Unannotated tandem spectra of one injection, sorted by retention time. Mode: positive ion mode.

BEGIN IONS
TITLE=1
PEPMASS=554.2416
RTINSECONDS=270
136.9619 6
148.0087 14
160.1217 8
255.1747 6
411.2457 8
413.2699 7
461.7145 6
484.2525 6
502.2582 12
518.2161 7
534.2244 19
535.2385 8
536.2318 33
537.2379 7
538.2717 7
539.2608 6
552.2256 54
554.2393 100
END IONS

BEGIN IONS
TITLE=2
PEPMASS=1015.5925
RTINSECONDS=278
337.2594 5
420.2223 3
462.2654 100
463.2675 31
464.2702 17
465.2769 5
478.2650 3
480.2764 93
481.2769 26
482.2747 8
483.2864 5
498.2883 78
499.2904 26
500.2834 12
516.2948 43
517.3035 11
518.2913 5
1015.5839 7
END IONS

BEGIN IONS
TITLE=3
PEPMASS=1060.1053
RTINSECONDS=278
462.2743 23
480.2858 27
498.2852 56
516.2971 100
517.2991 32
518.3043 17
533.2615 15
533.3215 97
534.3285 31
535.3260 14
538.2826 14
1031.5996 88
1032.6001 48
1033.5884 25
1048.6167 14
1053.5868 35
1054.5651 20
1055.5706 14
END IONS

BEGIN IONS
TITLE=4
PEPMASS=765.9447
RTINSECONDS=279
337.2552 8
462.2130 7
462.2667 100
463.2671 36
464.2797 18
465.2708 7
480.2279 6
480.2758 79
481.2790 26
482.2767 8
498.2900 62
499.2924 30
500.2921 9
502.2909 6
516.2295 6
516.3002 44
517.2991 20
518.3043 10
END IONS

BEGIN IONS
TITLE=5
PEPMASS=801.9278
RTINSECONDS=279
337.2527 12
462.2640 100
463.2735 30
464.2594 19
465.2753 6
480.2769 61
481.2813 17
498.2892 94
499.2830 21
500.2368 5
500.2865 5
516.2940 62
517.3077 18
518.3022 5
533.3262 26
534.3391 6
538.2786 34
539.2947 12
END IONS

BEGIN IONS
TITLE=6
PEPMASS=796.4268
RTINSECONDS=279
462.2623 80
463.2686 27
464.2642 8
480.2731 60
481.2801 21
482.2702 12
498.2880 44
499.2921 23
516.2991 60
517.3012 25
520.2676 17
533.3229 24
534.3167 7
538.2770 100
539.2830 47
540.2825 16
554.2463 10
560.2618 11
END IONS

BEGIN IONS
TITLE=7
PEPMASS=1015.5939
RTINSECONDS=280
337.2490 7
352.1567 3
462.2053 3
462.2668 100
463.2738 19
464.2759 14
480.2747 83
481.2779 25
482.2854 7
483.2691 3
483.2990 3
498.2878 73
499.2891 24
500.2878 6
516.2991 44
517.3011 7
518.2937 9
1015.5915 6
END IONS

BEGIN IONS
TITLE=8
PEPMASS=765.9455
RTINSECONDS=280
337.2448 5
340.2755 5
462.2656 100
463.2725 34
464.2765 20
465.2857 4
480.2755 76
481.2767 22
483.2914 4
498.2852 87
499.2932 12
516.2949 29
517.2958 10
518.2914 8
520.1946 5
538.2760 5
END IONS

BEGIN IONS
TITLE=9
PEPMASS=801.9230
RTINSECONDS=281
462.2688 100
463.2677 35
464.2746 10
480.2769 90
481.2858 19
498.2829 87
499.2892 31
516.2960 81
517.3033 33
518.3027 16
533.2897 16
533.3273 35
534.3248 17
535.3232 12
538.2845 37
539.2838 15
551.2032 9
560.2690 10
END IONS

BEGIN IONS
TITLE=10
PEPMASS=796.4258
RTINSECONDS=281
413.2654 8
462.2656 70
463.2644 20
480.2750 53
481.2798 12
482.2753 7
498.2897 52
499.2903 18
516.2979 50
517.2968 20
520.2775 10
533.3251 29
534.3236 7
538.2778 100
539.2812 34
540.2713 11
541.2897 13
560.2590 7
END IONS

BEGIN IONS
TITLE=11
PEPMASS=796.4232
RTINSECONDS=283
462.2667 71
463.2650 33
464.2805 9
480.2797 55
481.2797 24
482.2754 13
498.2863 71
499.2836 10
499.3101 9
500.3033 16
516.2924 52
517.3071 24
518.2975 12
533.3198 44
534.3301 14
538.2764 100
539.2795 68
540.2788 15
END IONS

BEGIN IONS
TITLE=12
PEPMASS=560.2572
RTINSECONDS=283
210.0589 6
320.2590 5
334.1364 6
337.2505 8
361.0728 5
462.2423 6
516.1790 9
540.2966 7
552.2106 10
554.2377 11
555.2648 7
557.2460 11
558.2408 15
560.2526 100
END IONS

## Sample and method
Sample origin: Mus musculus
MS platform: maXis 4G
Run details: extract: methanol-water (7:3); treatment: taurocholic acid gavage; material: gallbladder
Title: Bile acids gavage experiment
Keywords: bile acids, mice
